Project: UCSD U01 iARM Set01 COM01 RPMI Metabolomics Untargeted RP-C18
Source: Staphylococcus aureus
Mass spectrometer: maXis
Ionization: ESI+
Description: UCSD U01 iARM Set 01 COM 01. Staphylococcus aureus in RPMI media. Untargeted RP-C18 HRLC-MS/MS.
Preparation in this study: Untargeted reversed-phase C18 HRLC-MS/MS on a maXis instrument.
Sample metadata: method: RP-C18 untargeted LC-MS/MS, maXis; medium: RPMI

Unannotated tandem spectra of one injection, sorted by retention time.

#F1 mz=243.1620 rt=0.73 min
86.1026 = 999
84.0507 = 715
70.0722 = 714
84.0869 = 592
130.0917 = 488
181.1026 = 425
147.1179 = 401
180.1177 = 309
83.0668 = 273
208.1110 = 222
129.1077 = 165
101.0770 = 160
209.0970 = 145
226.1273 = 92
110.0769 = 91
69.0773 = 87
166.0914 = 82
152.1104 = 75
209.1268 = 74
226.1629 = 61
183.1173 = 61
129.0703 = 58

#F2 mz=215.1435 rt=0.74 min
70.0724 = 999
84.0861 = 150
72.0888 = 144
116.0762 = 139
71.0751 = 106
110.0770 = 106
215.1444 = 99
86.1020 = 81
129.1073 = 79
130.0913 = 72
84.0496 = 52

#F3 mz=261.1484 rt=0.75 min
86.1026 = 999
84.0508 = 220
130.0552 = 213
148.0653 = 159
102.0609 = 94
132.1067 = 79
69.0770 = 59
87.1067 = 41
84.0877 = 39
147.0807 = 34
70.0727 = 29
110.0768 = 27
129.1075 = 25
130.0921 = 21
147.1178 = 21
197.1337 = 18
244.1689 = 16
157.1408 = 15

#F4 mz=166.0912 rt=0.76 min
120.0861 = 999
103.0598 = 739
105.0503 = 115
91.0603 = 82
93.0762 = 65
95.0554 = 55
79.0610 = 42
104.0633 = 40
77.0454 = 35
121.0891 = 34
107.0552 = 25
118.0710 = 15
119.0777 = 14

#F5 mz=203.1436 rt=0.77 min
86.1025 = 999
84.0494 = 133
130.0693 = 116
84.0871 = 61
69.0762 = 55
155.0868 = 46
157.0797 = 33
87.1054 = 32
131.0724 = 30
90.0616 = 27
158.0865 = 22

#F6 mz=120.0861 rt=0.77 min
103.0603 = 999
105.0504 = 560
91.0600 = 318
95.0542 = 199
77.0452 = 179
118.0704 = 138
104.0623 = 96
120.0865 = 79
102.0502 = 70

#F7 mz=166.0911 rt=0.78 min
120.0862 = 999
103.0599 = 803
105.0508 = 118
91.0602 = 83
93.0759 = 74
95.0551 = 54
79.0607 = 48
77.0450 = 42
121.0899 = 38
104.0632 = 33
119.0782 = 25
107.0548 = 21
118.0701 = 15
102.0521 = 12

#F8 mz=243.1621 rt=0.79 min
86.1026 = 999
70.0723 = 692
84.0875 = 599
130.0917 = 548
84.0514 = 453
181.1022 = 452
180.1183 = 364
147.1174 = 303
83.0669 = 290
208.1128 = 239
129.1074 = 225
101.0765 = 128
226.1241 = 99
209.0968 = 83
166.0920 = 82
226.1583 = 69
152.1134 = 66
129.0712 = 61
110.0776 = 60
69.0769 = 55
87.1058 = 52
130.0543 = 51

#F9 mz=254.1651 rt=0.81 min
195.1173 = 999
167.1226 = 346
125.0762 = 208
254.1656 = 127
194.1336 = 108
98.0659 = 90
196.1203 = 61
110.0775 = 30
70.0722 = 27
122.1016 = 25
166.1393 = 24
154.0786 = 21
168.1253 = 19
237.1379 = 17
120.0869 = 13
84.0872 = 12
136.0812 = 12
97.0818 = 12
220.1120 = 11

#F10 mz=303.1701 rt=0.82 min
86.1028 = 999
143.1228 = 973
133.0659 = 426
201.1274 = 286
173.1336 = 131
156.1065 = 119
110.0767 = 100
87.0610 = 71
116.0390 = 70
141.1077 = 59
144.1254 = 48
88.0454 = 44
87.1065 = 42
84.0868 = 41
175.1227 = 38
176.0711 = 34
74.0300 = 28
229.1215 = 27
136.0807 = 26
157.1109 = 25
171.1162 = 23
129.1078 = 21

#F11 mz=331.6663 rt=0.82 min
155.0867 = 999
244.1695 = 950
84.0506 = 593
147.1179 = 546
129.1080 = 474
309.1586 = 467
120.0866 = 432
127.0913 = 423
86.1027 = 403
102.0604 = 372
130.0910 = 355
84.0867 = 334
70.0719 = 310
138.0594 = 285
132.1072 = 224
159.1192 = 210
166.0917 = 206
325.1904 = 190
173.0975 = 159
141.1070 = 157
151.0920 = 155
183.0827 = 151

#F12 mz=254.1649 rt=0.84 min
195.1172 = 999
167.1227 = 365
125.0762 = 215
194.1333 = 141
254.1649 = 125
98.0657 = 120
196.1211 = 71
122.1019 = 39
70.0725 = 36
166.1386 = 32
110.0767 = 28
168.1269 = 27
154.0791 = 23
220.1121 = 17
237.1388 = 17
97.0810 = 13
126.0791 = 13
120.0856 = 11

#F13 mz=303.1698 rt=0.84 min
86.1024 = 999
143.1230 = 897
201.1278 = 471
133.0656 = 336
156.1083 = 199
110.0769 = 157
173.1338 = 156
87.0619 = 87
88.0459 = 78
141.1075 = 75
144.1259 = 57
87.1056 = 43
74.0299 = 41
202.1302 = 40
171.1181 = 39
183.1185 = 36
184.1014 = 36
84.0502 = 35
116.0403 = 34
229.1259 = 30
142.0916 = 28
84.0869 = 28

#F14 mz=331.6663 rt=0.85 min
244.1700 = 999
155.0868 = 954
147.1175 = 572
120.0860 = 547
129.1077 = 469
309.1603 = 466
84.0866 = 461
84.0510 = 455
138.0604 = 418
127.0923 = 392
86.1025 = 367
130.0914 = 352
166.0909 = 331
102.0611 = 301
70.0730 = 275
198.1279 = 203
159.1178 = 182
325.1886 = 182
173.0977 = 173
191.0883 = 173
141.1072 = 166
330.1150 = 165

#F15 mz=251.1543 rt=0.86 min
195.1171 = 999
110.0768 = 765
167.1226 = 459
125.0760 = 274
178.1389 = 224
98.0655 = 168
251.1543 = 158
194.1332 = 151
166.0655 = 74
70.0726 = 71
86.1037 = 58
223.1597 = 53
83.0673 = 52
84.0864 = 52
120.0860 = 52
122.1032 = 51
196.1205 = 50
97.0813 = 43
93.0511 = 42
95.0653 = 41
82.0591 = 39
84.0505 = 38

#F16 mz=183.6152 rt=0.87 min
110.0768 = 999
93.0508 = 163
83.0669 = 132
91.0602 = 110
136.0809 = 96
86.1023 = 77
95.0561 = 74
119.0547 = 50
123.0499 = 46
70.0723 = 43
116.0757 = 38
107.0579 = 29
111.0785 = 22
69.0777 = 19
156.0807 = 18
120.0593 = 16
124.0530 = 15
94.0541 = 14
109.0662 = 14
81.0489 = 12
82.0591 = 12
84.0871 = 11

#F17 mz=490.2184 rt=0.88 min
203.1070 = 999
217.0862 = 522
189.0909 = 215
86.1025 = 203
244.0966 = 197
171.0814 = 176
229.1597 = 155
133.0659 = 130
227.0695 = 123
70.0720 = 120
201.1266 = 118
217.1226 = 112
204.1097 = 109
182.0499 = 96
261.1477 = 95
183.1180 = 91
228.1392 = 86
274.1452 = 85
129.1075 = 81
148.0657 = 80
229.1218 = 78
216.1026 = 74

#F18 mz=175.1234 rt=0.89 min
70.0725 = 999
130.0709 = 381
130.1019 = 194
175.1225 = 133
72.0874 = 113
84.0866 = 94
132.0505 = 76
158.0675 = 75
116.0728 = 68
71.0522 = 55
118.0937 = 54
146.0659 = 49

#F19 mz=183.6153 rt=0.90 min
110.0766 = 999
83.0670 = 217
93.0510 = 163
91.0609 = 153
136.0812 = 95
86.1032 = 92
111.0792 = 65
95.0550 = 57
123.0486 = 48
119.0553 = 46
70.0726 = 40
81.0517 = 30
82.0589 = 23
107.0531 = 21
120.0564 = 19
69.0787 = 19
116.0750 = 16
156.0862 = 11
92.0623 = 11
68.0576 = 10

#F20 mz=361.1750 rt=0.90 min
133.0662 = 999
183.1173 = 369
88.0459 = 336
84.0506 = 316
229.1236 = 289
284.1273 = 258
187.1131 = 239
86.1028 = 176
228.0553 = 170
181.0650 = 159
136.0447 = 159
129.1080 = 145
130.0556 = 145
239.1082 = 145
244.0984 = 140
263.1061 = 137
118.0921 = 135
227.0687 = 135
210.0451 = 131
139.0567 = 126
98.0297 = 126
267.1029 = 121

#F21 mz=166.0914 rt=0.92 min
120.0864 = 999
103.0602 = 747
105.0505 = 110
91.0603 = 77
93.0763 = 64
95.0553 = 52
79.0608 = 49
121.0896 = 45
77.0453 = 40
104.0636 = 34
119.0789 = 27
107.0550 = 21
118.0709 = 16
102.0527 = 13

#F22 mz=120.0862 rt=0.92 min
103.0598 = 999
105.0505 = 858
91.0604 = 419
77.0456 = 397
95.0548 = 358
120.0860 = 137
118.0705 = 109
102.0527 = 95
106.0529 = 82
104.0631 = 66
65.0445 = 42
117.0634 = 32
93.0742 = 28
80.0555 = 27

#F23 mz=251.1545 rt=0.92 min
110.0769 = 999
195.1177 = 670
178.1388 = 304
251.1552 = 249
167.1229 = 191
125.0762 = 146
223.1597 = 90
166.0663 = 90
98.0663 = 68
82.0585 = 56
194.1333 = 50
93.0504 = 50
83.0664 = 48
120.0861 = 47
234.1290 = 45
95.0663 = 41
111.0798 = 40
86.1030 = 35
233.1439 = 32
190.1391 = 30
70.0721 = 29
196.1209 = 27

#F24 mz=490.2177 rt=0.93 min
203.1074 = 999
217.0865 = 502
189.0918 = 238
171.0815 = 141
204.1113 = 116
229.1592 = 90
70.0721 = 90
274.1437 = 81
218.0896 = 66
182.0500 = 56
169.1019 = 55
288.1232 = 55
129.0714 = 53
141.1074 = 51
245.0824 = 42
242.1179 = 41
145.1022 = 39
133.0661 = 38
86.1025 = 34
199.0757 = 29
173.0603 = 29
229.1222 = 28

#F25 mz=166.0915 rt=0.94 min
120.0864 = 999
103.0601 = 766
105.0505 = 115
91.0604 = 74
93.0760 = 69
95.0553 = 49
77.0452 = 46
79.0610 = 46
121.0897 = 42
104.0632 = 31
107.0550 = 24
119.0786 = 22
118.0710 = 20
102.0527 = 15

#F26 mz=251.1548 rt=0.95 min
195.1178 = 999
110.0771 = 580
167.1230 = 268
125.0762 = 197
178.1390 = 155
251.1550 = 133
98.0660 = 88
194.1332 = 50
166.0667 = 46
223.1605 = 43
196.1213 = 41
70.0728 = 39
83.0672 = 36
82.0589 = 34
93.0507 = 29
120.0872 = 28
95.0666 = 27
86.1029 = 26
111.0799 = 25
122.1021 = 25
136.0820 = 25
154.0786 = 25

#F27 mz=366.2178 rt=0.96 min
110.0770 = 999
166.0664 = 579
234.1286 = 320
251.1546 = 295
235.1242 = 269
178.1385 = 226
223.1598 = 225
156.0821 = 153
253.1339 = 108
138.0712 = 78
86.1024 = 76
190.1387 = 75
111.0798 = 61
120.0866 = 45
116.0761 = 40
167.0690 = 38
95.0668 = 36
236.1284 = 34
252.1582 = 29
179.1426 = 28
224.1635 = 27
122.0766 = 24

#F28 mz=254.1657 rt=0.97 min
195.1178 = 999
167.1231 = 256
125.0766 = 197
254.1658 = 106
98.0662 = 83
196.1211 = 72
194.1337 = 47
70.0721 = 30
154.0791 = 24
122.1019 = 24
168.1262 = 18
110.0770 = 16
126.0797 = 12
237.1394 = 12

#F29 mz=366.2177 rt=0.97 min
110.0771 = 999
166.0661 = 691
234.1282 = 355
251.1549 = 355
235.1243 = 283
178.1391 = 234
223.1602 = 232
156.0821 = 119
253.1335 = 117
86.1027 = 80
138.0711 = 74
190.1381 = 73
111.0795 = 55
116.0762 = 45
120.0862 = 45
252.1576 = 45
167.0687 = 42
95.0666 = 34
122.0770 = 30
179.1424 = 27
269.1663 = 26
236.1278 = 26

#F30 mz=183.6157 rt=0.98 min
110.0770 = 999
83.0668 = 176
93.0509 = 164
86.1031 = 73
111.0792 = 37
70.0726 = 37
156.0824 = 30
81.0511 = 26
82.0590 = 24
116.0758 = 21
91.0603 = 18
119.0559 = 15
95.0656 = 14
69.0780 = 14
121.0452 = 12
136.0809 = 12

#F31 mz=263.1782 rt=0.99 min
86.1028 = 999
244.1705 = 717
147.1182 = 515
70.0723 = 469
157.1389 = 459
130.0920 = 360
129.1079 = 237
84.0872 = 235
84.0508 = 135
98.0664 = 116
110.0769 = 113
226.1597 = 86
245.1728 = 70
87.1062 = 52
126.0606 = 49
209.1332 = 45
132.1080 = 44
102.0610 = 36
148.1206 = 36
69.0775 = 35
120.0861 = 33
197.1344 = 31

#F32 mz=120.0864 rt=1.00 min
103.0603 = 999
105.0505 = 831
91.0604 = 521
95.0550 = 393
77.0454 = 306
120.0865 = 182
102.0518 = 100
118.0703 = 95
104.0629 = 67
106.0524 = 46
93.0629 = 36
92.0641 = 31
96.0580 = 20
78.0518 = 16
80.0564 = 12

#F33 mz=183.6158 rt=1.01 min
110.0771 = 999
83.0670 = 183
93.0510 = 167
86.1028 = 67
111.0799 = 46
70.0728 = 30
156.0819 = 29
81.0514 = 28
116.0758 = 24
82.0592 = 20
95.0656 = 10

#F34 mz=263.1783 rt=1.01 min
86.1028 = 999
244.1704 = 743
70.0723 = 569
147.1182 = 505
157.1392 = 449
130.0915 = 390
84.0874 = 218
129.1077 = 208
84.0511 = 152
98.0660 = 124
110.0770 = 110
226.1591 = 86
245.1732 = 77
132.1069 = 59
87.1060 = 53
102.0605 = 51
126.0610 = 48
209.1334 = 39
197.1335 = 38
158.1424 = 32
71.0759 = 31
148.1214 = 30

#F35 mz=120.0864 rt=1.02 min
103.0603 = 999
105.0505 = 776
91.0605 = 463
77.0456 = 353
95.0551 = 306
120.0862 = 152
118.0703 = 105
102.0517 = 100
104.0623 = 90
92.0655 = 52
106.0534 = 33
78.0502 = 22
93.0752 = 22
65.0458 = 21
80.0567 = 16
96.0586 = 13
117.0630 = 11

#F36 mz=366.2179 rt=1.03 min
110.0771 = 999
166.0664 = 616
234.1285 = 318
251.1550 = 313
235.1245 = 278
178.1391 = 215
223.1602 = 212
156.0822 = 124
253.1345 = 118
138.0719 = 85
86.1028 = 74
190.1389 = 74
111.0796 = 68
116.0766 = 48
167.0693 = 45
252.1582 = 42
236.1268 = 32
95.0665 = 30
224.1626 = 30
179.1419 = 25
122.0771 = 25
120.0862 = 20

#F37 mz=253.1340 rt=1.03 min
110.0770 = 999
195.1179 = 652
167.1227 = 176
125.0768 = 153
196.1210 = 91
83.0664 = 74
93.0505 = 71
98.0664 = 67
235.1246 = 66
111.0804 = 46
178.1392 = 46
156.0827 = 45
194.1343 = 41
120.0864 = 31
251.1561 = 31
70.0718 = 30
84.0882 = 26
154.0794 = 19
122.1031 = 19
86.1029 = 19
168.1250 = 18
166.0661 = 16

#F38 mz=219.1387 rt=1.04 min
86.1029 = 999
110.0770 = 541
130.0709 = 366
158.0665 = 305
132.1081 = 285
84.0872 = 185
132.0509 = 152
60.0522 = 127
173.1339 = 114
159.0702 = 110
74.0689 = 76
145.0791 = 72
84.0497 = 71
120.0838 = 69
129.1065 = 63
83.0674 = 60
175.0929 = 59
157.0770 = 56
85.0903 = 50
87.1056 = 50
72.0883 = 43
128.1128 = 39

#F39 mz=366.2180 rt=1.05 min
110.0772 = 999
166.0665 = 616
234.1286 = 330
251.1550 = 320
235.1245 = 278
223.1602 = 231
178.1392 = 225
253.1345 = 122
156.0824 = 118
138.0717 = 79
190.1392 = 78
86.1031 = 75
111.0799 = 66
116.0766 = 49
252.1578 = 41
167.0692 = 39
95.0666 = 34
236.1278 = 33
122.0770 = 28
179.1418 = 28
224.1629 = 25
83.0671 = 19

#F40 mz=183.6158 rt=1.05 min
110.0771 = 999
83.0670 = 190
93.0510 = 163
86.1028 = 68
111.0801 = 43
70.0723 = 37
156.0827 = 29
82.0590 = 24
116.0764 = 23
81.0514 = 22
95.0664 = 13
94.0546 = 11

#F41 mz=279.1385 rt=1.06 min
70.0726 = 999
136.0817 = 505
120.0872 = 216
110.0770 = 207
129.1082 = 126
165.0597 = 111
84.0867 = 106
119.0550 = 99
279.1390 = 87
84.0513 = 80
116.0757 = 60
244.1707 = 58
166.0899 = 58
91.0596 = 57
182.0868 = 52
71.0752 = 50
156.0836 = 49
86.1029 = 44
141.1068 = 42
158.0682 = 39
147.0480 = 37
127.0911 = 36

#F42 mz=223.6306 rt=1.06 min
84.0873 = 999
129.1077 = 739
120.0868 = 733
110.0769 = 176
70.0724 = 139
116.0763 = 139
178.1400 = 124
130.0724 = 110
127.0931 = 101
104.0590 = 97
103.0606 = 91
147.1195 = 62
121.0893 = 59
132.0486 = 52
125.0755 = 49
85.0914 = 47
93.0513 = 44
130.1114 = 35
130.0944 = 34
181.1032 = 34
95.0680 = 30
166.0915 = 27

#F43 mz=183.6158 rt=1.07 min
110.0771 = 999
83.0669 = 200
93.0510 = 174
86.1028 = 71
111.0799 = 50
70.0723 = 44
156.0820 = 30
81.0507 = 23
116.0764 = 21
82.0588 = 21
95.0659 = 14
69.0775 = 12

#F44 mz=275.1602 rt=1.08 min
136.0812 = 999
129.1080 = 427
91.0607 = 390
187.1133 = 378
119.0547 = 305
70.0725 = 200
84.0872 = 198
86.1036 = 107
137.0846 = 79
118.0701 = 49
147.0494 = 47
112.0925 = 44
110.0766 = 44
84.0510 = 43
258.1603 = 42
130.1108 = 37
241.1357 = 37
107.0546 = 34
188.1148 = 31
173.1332 = 29
120.0592 = 25
130.0563 = 24

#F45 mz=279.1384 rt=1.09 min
136.0815 = 999
70.0723 = 740
120.0858 = 534
84.0871 = 376
129.1087 = 357
91.0610 = 334
110.0774 = 310
86.1020 = 183
119.0539 = 181
84.0512 = 173
130.0701 = 153
116.0756 = 149
141.1076 = 137
157.1399 = 127
130.0923 = 113
215.1427 = 110
156.0831 = 107
169.1379 = 87
175.0910 = 83
258.1492 = 82
166.0909 = 81
165.0622 = 78

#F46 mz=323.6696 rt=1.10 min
244.1701 = 999
147.1182 = 536
155.0869 = 448
127.0920 = 358
130.0916 = 342
84.0510 = 319
175.0951 = 317
104.0590 = 310
129.1073 = 277
70.0724 = 239
102.0609 = 210
173.0976 = 209
84.0873 = 189
226.1592 = 154
141.1078 = 151
315.2067 = 147
245.1728 = 123
169.1027 = 87
203.0892 = 85
110.0658 = 65
183.0807 = 58
174.1373 = 55

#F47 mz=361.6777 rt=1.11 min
138.0605 = 999
147.1184 = 766
130.0922 = 638
84.0871 = 465
86.1028 = 447
155.0872 = 420
129.1081 = 411
213.0912 = 379
256.1339 = 370
328.1181 = 273
260.2023 = 269
110.0766 = 222
201.1282 = 210
127.0927 = 209
185.0973 = 207
187.1479 = 192
245.0819 = 156
327.1722 = 147
215.1440 = 134
284.1285 = 133
84.0509 = 128
102.0609 = 104

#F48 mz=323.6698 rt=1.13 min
244.1704 = 999
147.1181 = 570
155.0872 = 453
130.0917 = 349
104.0586 = 333
84.0510 = 323
127.0924 = 316
175.0953 = 312
129.1077 = 301
70.0721 = 279
102.0606 = 231
173.0973 = 193
84.0874 = 182
226.1604 = 167
315.2071 = 155
141.1072 = 144
245.1742 = 100
203.0899 = 81
169.1024 = 74
173.1338 = 68
174.1376 = 67
110.0668 = 61

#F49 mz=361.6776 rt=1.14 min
86.1029 = 999
138.0605 = 962
130.0920 = 667
129.1081 = 595
147.1183 = 574
84.0874 = 535
215.1439 = 460
155.0864 = 436
213.0913 = 375
84.0504 = 341
260.2005 = 336
187.1498 = 333
256.1344 = 324
328.1181 = 289
185.0969 = 260
130.0550 = 249
102.0617 = 240
127.0912 = 240
201.1280 = 235
110.0764 = 234
197.1320 = 164
148.0674 = 150

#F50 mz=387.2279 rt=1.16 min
187.1131 = 999
173.1340 = 487
70.0723 = 151
215.1437 = 111
188.1167 = 95
86.1031 = 79
128.1126 = 79
197.1333 = 70
102.0612 = 55
148.0657 = 52
129.1087 = 47
101.0764 = 45
84.0505 = 41
174.1366 = 40
201.1280 = 38
130.0551 = 36
72.0879 = 30
74.0672 = 22
241.0861 = 20
259.0970 = 20
129.0714 = 16
243.1384 = 16

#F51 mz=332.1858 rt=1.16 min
86.1031 = 999
215.1441 = 463
201.0911 = 340
197.1341 = 317
187.1492 = 277
84.0504 = 222
102.0611 = 184
183.1548 = 134
157.1397 = 123
155.0863 = 94
90.0615 = 74
101.0767 = 73
129.1073 = 71
70.0714 = 67
74.0665 = 62
170.1225 = 62
130.0552 = 62
110.0776 = 60
120.0717 = 56
185.1717 = 52
142.1283 = 52
84.0867 = 52

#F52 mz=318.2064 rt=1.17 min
86.1031 = 999
173.1339 = 704
72.0881 = 178
201.1291 = 167
143.1233 = 153
84.0507 = 134
185.1711 = 126
84.0880 = 114
215.1438 = 107
102.0611 = 102
129.1090 = 100
132.1068 = 99
159.0957 = 98
128.1125 = 98
183.1196 = 85
124.0459 = 82
141.0721 = 79
110.0771 = 78
187.0754 = 70
156.1084 = 69
70.0715 = 66
219.1379 = 63

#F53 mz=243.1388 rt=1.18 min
181.1022 = 999
84.0509 = 786
86.1032 = 730
141.1080 = 395
125.0766 = 325
225.1653 = 251
113.1124 = 205
132.1084 = 181
197.1339 = 154
84.0872 = 139
70.0729 = 125
197.1695 = 124
110.0749 = 122
129.1076 = 92
113.0413 = 90
152.1490 = 78
116.0770 = 59
153.1083 = 57
151.1294 = 57
83.0682 = 53
226.1689 = 46
156.0837 = 45

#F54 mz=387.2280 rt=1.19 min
187.1131 = 999
173.1337 = 534
215.1439 = 211
70.0724 = 156
86.1031 = 153
197.1337 = 119
148.0661 = 101
102.0611 = 91
84.0511 = 87
188.1156 = 80
128.1124 = 78
130.0553 = 76
101.0764 = 60
174.1368 = 50
129.1085 = 50
259.0975 = 44
241.0866 = 34
201.1278 = 28
170.1227 = 26
129.0712 = 23
261.1521 = 23
74.0671 = 23

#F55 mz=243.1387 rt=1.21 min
181.1020 = 999
84.0514 = 653
86.1030 = 487
125.0767 = 249
141.1074 = 215
225.1640 = 197
113.1133 = 169
110.0771 = 155
84.0878 = 138
132.1065 = 136
197.1703 = 113
197.1332 = 86
152.1485 = 69
153.1096 = 60
113.0415 = 55
120.0867 = 53
112.0814 = 53
85.0470 = 51
70.0744 = 47
226.1681 = 46
156.0811 = 46
129.1080 = 45

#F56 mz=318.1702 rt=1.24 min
86.1030 = 999
173.1335 = 588
201.1283 = 280
84.0513 = 172
143.1234 = 163
110.0765 = 157
132.1074 = 139
159.0828 = 135
156.1073 = 123
141.0718 = 122
129.1081 = 110
124.0441 = 102
102.0614 = 99
145.0664 = 90
84.0867 = 86
205.0872 = 86
70.0728 = 78
183.1176 = 69
130.0535 = 68
128.1129 = 67
87.1065 = 57
215.1436 = 57

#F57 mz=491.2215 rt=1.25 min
229.1596 = 999
182.0502 = 795
171.0815 = 283
243.1391 = 275
217.0862 = 185
197.1335 = 177
230.1613 = 177
86.1027 = 164
263.0733 = 141
199.0769 = 120
245.0807 = 119
246.0486 = 108
203.1077 = 108
261.1489 = 106
183.1547 = 104
132.1072 = 98
70.0724 = 96
183.0532 = 85
154.0556 = 81
229.1224 = 81
133.0672 = 77
101.0302 = 74

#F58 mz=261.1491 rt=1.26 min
84.0510 = 999
86.1028 = 705
110.0777 = 404
132.1080 = 359
102.0609 = 273
197.1339 = 230
244.1699 = 85
70.0726 = 70
130.0909 = 61
227.1178 = 56
147.1187 = 51
243.1398 = 45
157.1382 = 44
130.0537 = 42
84.0868 = 41
87.1064 = 40
129.0732 = 39
129.1072 = 39
141.0710 = 30
85.0539 = 29
83.0666 = 25
167.0871 = 23

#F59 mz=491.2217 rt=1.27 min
229.1597 = 999
182.0502 = 743
171.0822 = 295
230.1636 = 150
243.1393 = 136
70.0727 = 118
86.1032 = 115
263.0732 = 115
217.0882 = 114
197.1347 = 105
183.1546 = 99
245.0823 = 97
246.0475 = 93
203.1083 = 78
199.0769 = 70
183.0533 = 67
261.1495 = 61
427.2218 = 60
102.0608 = 59
132.1074 = 58
181.0656 = 52
164.0401 = 51

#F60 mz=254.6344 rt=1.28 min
195.1178 = 999
167.1225 = 317
110.0775 = 276
120.0880 = 188
125.0762 = 179
98.0664 = 101
84.0876 = 96
196.1210 = 86
194.1338 = 66
70.0708 = 51
154.0782 = 44
83.0681 = 41
156.0812 = 38
84.0508 = 33
166.0908 = 31
168.1259 = 29
111.0806 = 27
138.0707 = 24
166.0728 = 24
130.0928 = 22
177.1093 = 22
122.1020 = 21
